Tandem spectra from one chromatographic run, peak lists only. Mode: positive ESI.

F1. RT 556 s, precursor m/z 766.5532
764.5291 100
764.1942 83
764.8632 70
763.0168 15
763.5184 14
763.8414 7
762.5116 7
99.0808 6
764.0084 6
157.1191 5
447.2942 5
117.0912 4
762.8664 4
101.0946 4
235.1594 4
206.1418 3
763.8904 3
679.4584 3
737.4846 3
467.3172 3
496.3366 3
563.3707 3
383.2751 3
525.3613 2
525.8572 2
496.8289 2
115.0734 2
409.7754 2

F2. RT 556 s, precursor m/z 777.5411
777.5314 100
117.0900 21
775.0638 18
775.5576 15
337.1048 13
157.1231 11
101.0923 10
235.1625 9
258.1631 9
389.2509 8
206.1431 7
175.1299 6
293.1987 6
107.9714 6
200.1165 6
773.9947 6
236.2568 6
679.4429 6
427.8087 5
756.5057 5
757.0079 5
123.0496 5
166.1308 5
215.1508 5
380.7672 5
523.3571 5
693.6384 5
79.0594 5

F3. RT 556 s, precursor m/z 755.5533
438.2893 100
117.0905 90
175.1318 85
496.3318 79
99.0798 73
81.0311 72
247.8313 65
525.3488 61
157.1200 57
621.4188 56
325.2206 53
186.1234 52
233.1769 50
467.8210 47
447.2941 43
737.4952 43
438.7923 43
679.4589 43
215.1434 42
409.2620 39
496.8354 38
87.0416 36
554.3742 35
267.1754 35
563.3786 33
248.1631 32
351.2180 32
583.3906 32

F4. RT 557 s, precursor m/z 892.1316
117.0916 100
244.1670 72
175.1314 56
233.1752 53
273.1892 41
186.1238 33
215.1452 33
337.1045 30
291.2178 28
118.0972 22
302.2057 22
887.6092 21
865.0926 21
115.0740 20
888.0963 19
389.2525 19
176.1300 18
303.2112 18
888.8961 18
407.2838 17
158.1286 16
371.2431 16
81.0709 15
173.1262 15
185.1142 14
213.1519 13
892.1371 13
147.1113 12

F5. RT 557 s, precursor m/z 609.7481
609.7517 100
117.0894 18
186.1308 11
101.0704 8
191.2276 8
157.1012 6
476.2766 6
118.0853 6
81.0315 6
217.1964 6
228.8209 6
458.0678 6
607.7109 6
606.4293 5
205.1927 5
590.4064 5
606.6855 5
135.0918 5
235.1294 5
99.0397 5
233.1741 5
133.0849 5
375.2033 5

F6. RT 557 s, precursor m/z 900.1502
841.9225 100
732.6377 74
175.1331 55
588.5558 45
843.2375 45
897.6415 40
897.6781 40
87.0441 39
733.6605 38
623.4645 37
734.6634 37
233.1787 35
505.0030 35
841.2340 35
117.0882 34
735.4809 32
842.2429 32
337.1055 31
841.6205 31
874.0426 30
108.0865 29
190.8960 28
242.2404 28
253.1875 27
318.1932 27
509.3914 27
841.5468 27
189.1063 27

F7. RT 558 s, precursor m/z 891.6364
117.0901 100
175.1320 52
233.1729 38
215.1452 25
244.1648 20
115.0773 19
273.1912 16
186.1212 16
337.1115 15
302.7102 13
176.1349 12
99.0799 12
331.2312 12
349.2574 11
291.2200 11
81.0320 10
302.2034 10
101.0983 10
87.0437 10
887.6041 10
888.6747 10
841.9237 9
661.4490 8
545.3626 8
764.8364 8
310.2164 7
389.2414 7
255.1516 7

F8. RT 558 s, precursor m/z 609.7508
609.7476 100
117.0879 13
215.1443 10
115.0729 8
605.2035 7
284.8739 7
387.2253 6
606.6546 6
157.1066 6
563.3927 6
420.2949 6
576.3391 5
606.4049 5
198.1289 5
271.1648 5
145.0881 5
175.1321 5
186.1245 5
380.7502 5
469.0403 4
175.1118 4
209.9545 4
272.7005 4
464.2943 4
602.4238 4
466.6609 4

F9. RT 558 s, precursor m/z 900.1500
900.1431 100
841.9232 46
117.0920 44
157.1187 44
815.0693 42
175.1313 35
795.5317 33
732.6310 31
737.4912 27
365.1352 26
814.5618 26
587.5514 24
337.1037 24
841.2415 24
735.4565 23
291.2195 22
860.1677 21
545.3649 20
800.5012 20
733.6511 18
853.5905 18
139.0739 18
208.1269 17
563.4596 17
236.0971 16
360.0839 16
894.6807 16
896.3207 15

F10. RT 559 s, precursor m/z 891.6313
117.0908 100
175.1328 57
273.1872 44
215.1458 43
244.1692 38
186.1260 28
233.1723 25
887.5994 18
87.0445 18
81.0323 15
302.2103 15
291.2159 14
841.5725 14
888.6074 13
331.2251 12
115.0732 12
214.1362 10
360.2556 10
337.1042 10
302.7084 9
416.8420 9
836.8337 9
888.1000 9
303.2159 9
889.1617 8
99.0797 8
101.0981 8
173.1083 8

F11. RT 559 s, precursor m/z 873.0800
873.0844 100
871.5737 39
87.0429 37
871.1089 26
593.2805 25
870.1030 22
594.2792 20
533.2568 20
870.5928 15
849.5817 14
592.2678 13
438.3005 11
117.0899 10
850.0791 8
217.1812 8
380.7495 7
871.4985 7
207.1192 7
795.5517 7
467.8046 7
850.5944 7
115.0749 6
365.1454 6
447.3015 6
821.0609 6
159.1333 6
764.1999 6
534.2564 6

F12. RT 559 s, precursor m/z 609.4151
609.4136 100
175.1310 17
117.0907 14
186.1243 11
81.0335 9
599.5520 8
137.1041 8
81.0187 7
228.8243 7
579.3193 7
234.1748 6
291.2000 6
244.1653 6
248.1684 6
369.9712 6
85.0998 5
101.0723 5
343.2165 5
605.3365 5
90.9750 5
202.0351 5
213.1123 5
265.0999 5
265.1414 5

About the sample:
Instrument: maXis
Run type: blank
Project: Danone fermentation study
Accession: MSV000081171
